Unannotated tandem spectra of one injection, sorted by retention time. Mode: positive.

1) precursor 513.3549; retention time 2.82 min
strong (>30%): 513.3541
weak (<5%): 218.9782 455.3665 483.2611 510.9736

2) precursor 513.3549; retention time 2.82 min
strong (>30%): 513.3513
medium (5-30%): 336.8876 386.0504 441.3045
weak (<5%): 235.1352

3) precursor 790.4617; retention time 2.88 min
strong (>30%): 364.2371
medium (5-30%): 365.2417 790.4637

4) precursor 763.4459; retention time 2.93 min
strong (>30%): 364.2374 365.2439 763.4507
medium (5-30%): 549.3752
weak (<5%): 364.1878 364.8807 366.2426 479.2041

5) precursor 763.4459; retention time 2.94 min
strong (>30%): 364.2376
medium (5-30%): 365.2372 366.2421
weak (<5%): 223.0829 479.1820

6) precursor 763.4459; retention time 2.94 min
strong (>30%): 364.2362
medium (5-30%): 365.2411 366.2380 479.1964 480.2025 665.1811
weak (<5%): 149.0766 365.3168 482.1972 536.2577

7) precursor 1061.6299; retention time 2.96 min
strong (>30%): 1061.6311
weak (<5%): 400.1750 560.2414 700.4863 853.8458 897.4717 914.5530 935.3850 988.2238

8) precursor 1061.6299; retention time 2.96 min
strong (>30%): 1061.6299
weak (<5%): 157.1284 269.9580 304.0420 535.2803 699.4612 700.5002 701.4747 815.4896 880.2459

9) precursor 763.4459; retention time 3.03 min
strong (>30%): 364.2379
medium (5-30%): 365.2408 366.2390 763.4465

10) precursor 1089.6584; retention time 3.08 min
strong (>30%): 1089.6648
weak (<5%): 279.1249 365.2325 1071.6484

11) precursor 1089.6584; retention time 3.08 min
strong (>30%): 1089.6648
weak (<5%): 382.1676 545.2412 793.3547 843.5292 1045.6288 1084.2015 1087.7812

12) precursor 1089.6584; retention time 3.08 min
strong (>30%): 1089.6626
weak (<5%): 59.0482 216.1626 503.1972 781.5167 795.3448 843.5118 942.5825 943.5865 1045.6270

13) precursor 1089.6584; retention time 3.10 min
strong (>30%): 1089.6556
medium (5-30%): 175.1304 1082.6862
weak (<5%): 784.0840 956.4500 1083.9495 1084.0861 1085.7147 1086.2731 1087.4586

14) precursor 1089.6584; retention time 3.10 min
strong (>30%): 1089.6523
medium (5-30%): 615.4365 865.6480 1057.6882
weak (<5%): 157.1189 354.3236 600.3528 847.5525 1047.6472 1085.1337

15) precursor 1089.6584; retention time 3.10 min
strong (>30%): 157.1178 1089.6545
medium (5-30%): 57.0316 115.0712 508.9204 647.4542 667.3599 671.4534 794.3475 942.5884

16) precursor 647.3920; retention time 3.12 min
strong (>30%): 647.3936

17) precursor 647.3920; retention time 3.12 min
strong (>30%): 647.3934
weak (<5%): 69.0323 198.9926 249.1147 258.8739 391.1557 409.2207 527.3300

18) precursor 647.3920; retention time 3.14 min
strong (>30%): 647.3950
weak (<5%): 103.0451 107.0112 111.0402 249.1060 250.1157 391.1626 392.1553 527.3270 546.4938

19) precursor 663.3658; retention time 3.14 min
strong (>30%): 663.3644
weak (<5%): 484.7829 623.5164 659.9462

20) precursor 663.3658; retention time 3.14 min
strong (>30%): 663.3647
weak (<5%): 311.2884 333.1612 407.1340 523.4543 530.2637 605.4469 608.3820 608.4162 630.4027

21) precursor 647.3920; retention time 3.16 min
strong (>30%): 647.3904
weak (<5%): 176.9728 412.2545 412.2784 434.7635 644.2379

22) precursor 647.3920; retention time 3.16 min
strong (>30%): 647.3929
medium (5-30%): 69.0307 83.0480 248.1415 352.2033 363.2064 495.3426 558.4895
weak (<5%): 252.1185 509.3342

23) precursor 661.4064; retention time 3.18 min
strong (>30%): 661.4078
medium (5-30%): 302.7056
weak (<5%): 163.9355 498.0688

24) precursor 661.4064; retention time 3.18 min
strong (>30%): 661.4100
medium (5-30%): 634.7311
weak (<5%): 219.1800 439.1944 595.3259 657.5774 658.6552 659.3964

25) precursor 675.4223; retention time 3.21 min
strong (>30%): 675.4258

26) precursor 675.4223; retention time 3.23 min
strong (>30%): 675.4258
weak (<5%): 675.6404

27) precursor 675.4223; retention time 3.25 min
strong (>30%): 675.4238
weak (<5%): 109.0106

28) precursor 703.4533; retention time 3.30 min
strong (>30%): 703.4548

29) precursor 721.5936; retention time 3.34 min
strong (>30%): 721.5980
weak (<5%): 85.1029 105.0699 227.2369 258.2592 301.2183 313.2872 436.2451 437.2485 675.4476

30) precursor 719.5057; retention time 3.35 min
strong (>30%): 719.5073
medium (5-30%): 435.2351
weak (<5%): 436.2333 437.2343 454.2481 515.8817

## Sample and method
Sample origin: Antarctic bacteria
Mass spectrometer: Agilent QTOF
Treatment: untreated control
Medium: ISP4
Study: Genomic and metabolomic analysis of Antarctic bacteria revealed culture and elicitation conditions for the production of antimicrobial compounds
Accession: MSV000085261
